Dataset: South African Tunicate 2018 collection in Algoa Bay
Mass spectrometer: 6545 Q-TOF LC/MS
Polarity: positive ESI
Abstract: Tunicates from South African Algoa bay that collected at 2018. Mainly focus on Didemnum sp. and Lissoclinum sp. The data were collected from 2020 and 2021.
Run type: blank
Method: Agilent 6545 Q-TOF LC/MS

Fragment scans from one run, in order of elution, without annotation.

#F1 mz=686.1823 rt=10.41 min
strong (>30%): 355.0690 281.0510 266.9990 223.0634 207.0317 73.0468
medium (5-30%): 429.0808 357.0678 356.0703 343.0135 342.0185 341.0156 283.0499 282.0523 268.9964 268.0000 225.0620 224.0653 221.0839 208.0338
weak (<5%): 284.0562 74.0491 59.0484

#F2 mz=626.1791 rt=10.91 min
strong (>30%): 355.0702 281.0502 266.9984 221.0841 73.0468
medium (5-30%): 400.9845 357.0673 356.0704 283.0496 282.0514 268.9959 267.9985 237.0782 222.0851 163.0596 147.0650 74.0477
weak (<5%): 326.9660 238.0799

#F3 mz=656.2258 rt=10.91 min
strong (>30%): 237.0786
medium (5-30%): 311.0978 239.0756 238.0799 163.0602

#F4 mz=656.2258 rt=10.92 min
strong (>30%): 237.0790
medium (5-30%): 311.0986 239.0791 238.0797 163.0598 73.0461

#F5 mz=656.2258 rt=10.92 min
strong (>30%): 238.0804 237.0784 207.0683 73.0469
medium (5-30%): 239.0757 208.0680 207.0316 163.0603 133.0497 89.0424
weak (<5%): 281.0503

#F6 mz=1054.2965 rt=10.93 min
strong (>30%): 355.0698 341.0176 281.0512 221.0840
medium (5-30%): 504.1084 503.1079 431.0868 430.0889 429.0873 416.0369 415.0359 369.1210 357.0687 356.0701 342.0170 295.1021 283.0477 282.0517 266.9992 223.0824 222.0852 208.0324 207.0322 147.0654 73.0469
weak (<5%): 417.0331 400.9832 358.0687 296.1032 148.0652

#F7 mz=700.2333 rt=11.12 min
strong (>30%): 372.1004 371.1006 355.0686
medium (5-30%): 447.1203 446.1205 445.1195 431.0831 430.0914 429.0865 373.0997 357.0671 356.0706 341.0169 297.0807 282.0482 281.0501 223.0632
weak (<5%): 374.1027 299.0835 266.9973 224.0616 221.0832

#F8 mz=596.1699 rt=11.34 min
strong (>30%): 266.9983 147.0653 73.0466
medium (5-30%): 402.9826 400.9843 355.0692 326.9680 282.0477 281.0507 268.9965 267.9979 222.0839 221.0838 148.0670 87.0447 74.0462
weak (<5%): 327.9641

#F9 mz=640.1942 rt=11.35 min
strong (>30%): 281.0506 147.0653 73.0468
medium (5-30%): 402.9800 400.9825 355.0687 341.0172 324.9865 282.0498 267.9981 266.9990 223.0640 221.0839 208.0319 207.0321
weak (<5%): 401.9875 342.0193 341.0515 74.0472

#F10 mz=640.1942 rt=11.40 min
strong (>30%): 563.0712 476.0033 475.0014 356.0702 355.0701 341.0161 281.0496 223.0637 147.0650 73.0462
medium (5-30%): 579.1011 565.0698 564.0754 549.0073 491.0529 489.0461 477.0036 415.0320 402.9766 401.9854 400.9866 358.0479 357.0576 343.0164 342.0564 342.0179 341.0507 299.2916 297.0824 283.0632 283.0322 282.0500 266.9977 193.1525 148.0656 119.0847

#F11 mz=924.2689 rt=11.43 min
strong (>30%): 445.1191 429.0870 372.1019 371.1009 355.0686
medium (5-30%): 520.1366 519.1385 504.1067 503.1071 447.1197 446.1200 432.0829 431.0855 430.0885 373.0994 357.0686 356.0694 297.0804 282.0492 281.0513 223.0623
weak (<5%): 891.2321 221.0859

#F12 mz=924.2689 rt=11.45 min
strong (>30%): 446.1206 445.1177 429.0884 372.1013 371.1011 355.0689
medium (5-30%): 924.2686 889.2402 520.1375 519.1306 504.0962 447.1176 431.0847 430.0876 374.0971 373.0980 357.0707 356.0952 356.0703 315.0929 297.0819 281.0499 223.0630 221.0855 73.0475
weak (<5%): 890.2325 432.0874 343.0107 341.0159 299.0775 282.0480 150.0452

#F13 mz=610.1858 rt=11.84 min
strong (>30%): 356.0701 355.0691 281.0495 221.0842
medium (5-30%): 610.1824 415.0354 358.0739 357.0677 282.0520 266.9995 223.0806 222.0848 73.0469
weak (<5%): 416.0347 147.0633

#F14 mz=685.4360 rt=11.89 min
strong (>30%): 685.4298 460.9485 370.9342 135.0516 133.0475 119.0328 90.9752 73.0454
medium (5-30%): 670.6165 504.9558 498.2780 400.9727 223.0681 208.0580 207.0321 179.1788 158.1084 149.0670 124.1182 121.0454 89.0586 85.0259 73.0943 72.0882
weak (<5%): 282.0472 90.9972

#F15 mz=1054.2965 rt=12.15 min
strong (>30%): 429.0884 356.0701 355.0692 341.0167 281.0508 221.0842 147.0648
medium (5-30%): 503.1063 431.0853 430.0886 416.0380 415.0352 369.1216 357.0696 343.0169 342.0182 295.1012 283.0497 282.0526 222.0849 207.0315 73.0460
weak (<5%): 504.1094 417.0344 400.9848 296.1027 267.0000 223.0835

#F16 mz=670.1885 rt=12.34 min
strong (>30%): 431.0857 430.0891 429.0881 357.0699 356.0687 355.0711 341.0173 221.0840
medium (5-30%): 670.1899 492.0563 432.0848 359.0683 358.0677 344.0179 343.0150 342.0171 295.1019 283.0487 282.0514 281.0514 266.9982 207.0685 207.0321 87.0411 73.0458
weak (<5%): 414.3762 341.2659 300.0746 223.0806 147.0634

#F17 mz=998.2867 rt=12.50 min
strong (>30%): 445.1208 429.0885 372.1010 371.1009 355.0694
medium (5-30%): 998.2791 965.2417 519.1359 505.1065 504.1064 503.1071 447.1190 446.1208 431.0873 430.0891 374.0993 373.0980 357.0681 356.0700 341.0177 297.0837 282.0528 281.0513 223.0632 221.0822
weak (<5%): 964.2551 369.1158 298.0808

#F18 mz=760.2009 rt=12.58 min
strong (>30%): 237.0783 163.0602 73.0468
medium (5-30%): 341.0170 327.9647 326.9636 324.9814 282.0511 281.0503 266.9987 207.0685 207.0311 147.0646 133.0488 89.0413 74.0473
weak (<5%): 342.0179 223.0615 149.0436

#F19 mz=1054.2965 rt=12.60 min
strong (>30%): 1054.2955 505.1048 503.1075 429.0864 356.0704 355.0702 281.0515 221.0837
medium (5-30%): 1040.2605 1038.2711 725.1681 578.1147 504.1100 431.0872 430.0896 372.0927 370.1245 369.1191 357.0676 297.1019 295.1022 282.0491 265.0239 224.0847 222.0835 207.0294
weak (<5%): 871.7924 579.1192 577.1216 341.0157 191.0698 148.0658

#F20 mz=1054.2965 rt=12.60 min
strong (>30%): 355.0697 341.0181 281.0505 266.9985 221.0835 207.0326 147.0650 73.0466
medium (5-30%): 415.0346 400.9822 356.0718 343.0116 342.0176 339.0367 327.9640 326.9676 283.0483 282.0532 268.0001 209.0253 208.0309 148.0653 74.0464
weak (<5%): 417.0260 284.0477 222.0844 207.0894 75.0451

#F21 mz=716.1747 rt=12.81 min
strong (>30%): 716.1733 416.0375 415.0709 341.0535 341.0189 281.0509 267.0334 207.0681
medium (5-30%): 503.1102 490.0931 489.0924 476.0754 475.0754 430.0889 429.0864 417.0699 417.0351 416.0696 415.0347 401.0546 401.0217 357.0700 356.0705 355.0688 343.0490 343.0129 342.0522 342.0174 328.0037 327.0389 327.0035 283.0827 282.0526 281.0888 207.0296 73.0470

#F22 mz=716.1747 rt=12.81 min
strong (>30%): 342.0186 341.0175 327.9659 326.9665 281.0503 267.0345 207.0309 147.0650 73.0464
medium (5-30%): 417.0339 416.0327 415.0366 401.9830 401.0222 355.0699 344.0135 343.0153 342.0522 328.9629 328.0001 327.0012 324.9869 282.0504 269.0310 268.0338 267.9960 266.9980 252.9815 221.0831 208.0668 207.0692 193.0523 149.0671 133.0516 75.0427 74.0484

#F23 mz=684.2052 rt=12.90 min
strong (>30%): 341.0172 221.0834 207.0317 147.0648 73.0469
medium (5-30%): 400.9841 355.0686 344.0163 343.0162 342.0172 324.9865 281.0507 267.9988 266.9983 223.0809 223.0628 222.0843 208.0339 148.0659 74.0470
weak (<5%): 356.0702 282.0518 75.0439

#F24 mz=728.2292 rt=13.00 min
strong (>30%): 429.0878 372.1005 371.1002 355.0695 297.0823 223.0629
medium (5-30%): 728.2252 431.0812 430.0892 374.0942 373.0988 357.0696 356.0698 299.0822 298.0826 283.0486 282.0498 281.0504 266.9969 115.0732 73.0465
weak (<5%): 475.0014 358.0663

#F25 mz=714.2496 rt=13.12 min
strong (>30%): 237.0789
medium (5-30%): 239.0769 238.0802
weak (<5%): 221.0828

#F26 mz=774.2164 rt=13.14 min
strong (>30%): 237.0788
medium (5-30%): 774.2150 505.1061 503.1055 431.0862 429.0891 355.0682 311.0985 281.0508 239.0754 238.0788 163.0613
weak (<5%): 519.1024 504.1077 430.0884

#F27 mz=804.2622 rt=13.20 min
strong (>30%): 237.0792
medium (5-30%): 239.0753 238.0794 207.0679 163.0604 73.0465

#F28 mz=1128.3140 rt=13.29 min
strong (>30%): 355.0695 341.0180 281.0504 266.9989 221.0841 207.0315 147.0648 73.0469
medium (5-30%): 429.0872 416.0390 415.0342 400.9825 357.0666 356.0697 344.0157 343.0161 342.0179 326.9654 282.0508 223.0807 222.0849 208.0323 148.0657 74.0473
weak (<5%): 283.0472 268.9942 267.9958

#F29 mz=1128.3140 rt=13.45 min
strong (>30%): 355.0693 341.0177 281.0506 221.0834 207.0323 147.0648 73.0468
medium (5-30%): 429.0887 417.0330 416.0343 415.0348 400.9848 357.0670 356.0695 343.0145 342.0186 327.9644 326.9649 283.0476 282.0514 266.9990 223.0816 222.0858 208.0322 148.0652 74.0471
weak (<5%): 430.0904 401.9874

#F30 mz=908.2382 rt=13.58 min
strong (>30%): 445.1193 372.1016 371.1012
medium (5-30%): 908.2365 447.1159 446.1200 430.0923 429.0901 373.0985 357.0663 356.0695 355.0701 341.0181 297.0828 282.0493 281.0514 223.0633
weak (<5%): 504.1022 374.0998

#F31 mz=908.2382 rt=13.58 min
strong (>30%): 281.0510 266.9987 73.0466
medium (5-30%): 355.0686 343.0153 342.0142 341.0171 283.0458 282.0509 268.9950 268.0005 223.0629 207.0322 147.0648 74.0487
weak (<5%): 357.0731 356.0718 209.0289

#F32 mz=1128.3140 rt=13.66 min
strong (>30%): 1128.3105 429.0865 355.0686 281.0520
medium (5-30%): 1114.2761 1113.2854 1112.2922 578.1216 577.1229 505.1099 504.1064 503.1061 431.0851 430.0884 370.1206 369.1201 358.0675 357.0650 356.0694 341.0200 296.1030 295.1016 282.0507 222.0796 221.0838 73.0468
weak (<5%): 1111.2820 579.1252 267.0018

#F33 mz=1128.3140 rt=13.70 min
strong (>30%): 1128.3136 430.0883 429.0876 355.0691 281.0512 221.0837
medium (5-30%): 1114.2867 1113.2816 1112.2874 1111.2812 652.1417 505.1066 504.1050 503.1064 432.0834 431.0857 369.1195 357.0696 356.0705 295.1002 222.0854
weak (<5%): 1113.3304 651.1447 283.0468 282.0559

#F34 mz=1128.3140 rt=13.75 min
strong (>30%): 1128.3118 503.1056 430.0890 429.0883 356.0694 355.0691
medium (5-30%): 1114.2838 1113.2880 651.1426 578.1221 577.1242 505.1048 504.1111 432.0833 431.0886 369.1217 357.0655 296.1021 295.1007 281.0512 222.0825 221.0829 207.0338
weak (<5%): 654.1448 358.0641 283.0465 282.0488

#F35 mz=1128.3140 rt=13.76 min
strong (>30%): 355.0691 341.0170 281.0507 266.9984 222.0840 221.0839 207.0315 147.0645 73.0465
medium (5-30%): 429.0868 415.0349 400.9835 357.0695 356.0706 343.0149 342.0168 327.9634 326.9666 295.1035 283.0511 282.0513 267.9992 223.0814 209.0294 208.0317 148.0693 74.0467
weak (<5%): 430.0903 417.0345 324.9863

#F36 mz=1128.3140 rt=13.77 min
strong (>30%): 1128.3124 503.1056 429.0885 355.0699 281.0508 221.0844
medium (5-30%): 1114.2819 1112.2844 1111.2854 504.1088 432.0888 431.0855 430.0870 370.1176 369.1211 357.0685 356.0695 295.1006 282.0512 222.0824 207.0306
weak (<5%): 1115.2856 1113.2745 652.1450 578.1230 577.1255 505.1038 341.0172 296.1040

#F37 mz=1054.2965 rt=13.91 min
strong (>30%): 429.0885 356.0688 355.0701 341.0179 281.0508 221.0842
medium (5-30%): 503.1067 431.0860 430.0888 416.0373 415.0336 357.0674 343.0157 342.0173 295.1008 283.0482 282.0501 266.9987 223.0785 222.0851 207.0312 147.0647 73.0470
weak (<5%): 504.1093 475.0042 326.9648 296.1032 209.0275 208.0310 148.0676

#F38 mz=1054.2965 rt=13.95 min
strong (>30%): 429.0878 356.0699 355.0695 341.0176 281.0505 221.0842 147.0650
medium (5-30%): 505.1050 504.1052 503.1084 431.0862 430.0885 416.0386 415.0356 400.9862 357.0677 343.0135 342.0173 296.1023 295.1029 283.0486 282.0525 266.9989 223.0797 222.0853 208.0316 207.0319 148.0646 73.0465
weak (<5%): 489.0559 369.1185 358.0682

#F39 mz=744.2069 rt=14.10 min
strong (>30%): 744.2058 503.1067 429.0880 355.0689 281.0502
medium (5-30%): 506.1052 505.1020 504.1095 432.0907 431.0893 430.0859 417.0405 416.0363 415.0372 369.1201 358.0630 357.0651 356.0695 341.0177 296.1014 295.1034 283.0486 282.0515 222.0835 221.0836 207.0303 147.0657 73.0475
weak (<5%): 645.4603 466.1653 360.3086 342.0142 223.0797 95.0845

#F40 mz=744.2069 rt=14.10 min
strong (>30%): 341.0179 282.0519 281.0511 221.0843 147.0649 73.0463
medium (5-30%): 417.0342 416.0387 415.0366 400.9845 357.0620 355.0688 343.0149 342.0162 328.9595 326.9641 283.0485 268.9974 267.9991 266.9985 223.0829 222.0832 208.0305 207.0317 149.0623 149.0440 148.0649 74.0464
weak (<5%): 431.0793 223.0627 209.0273 59.0494
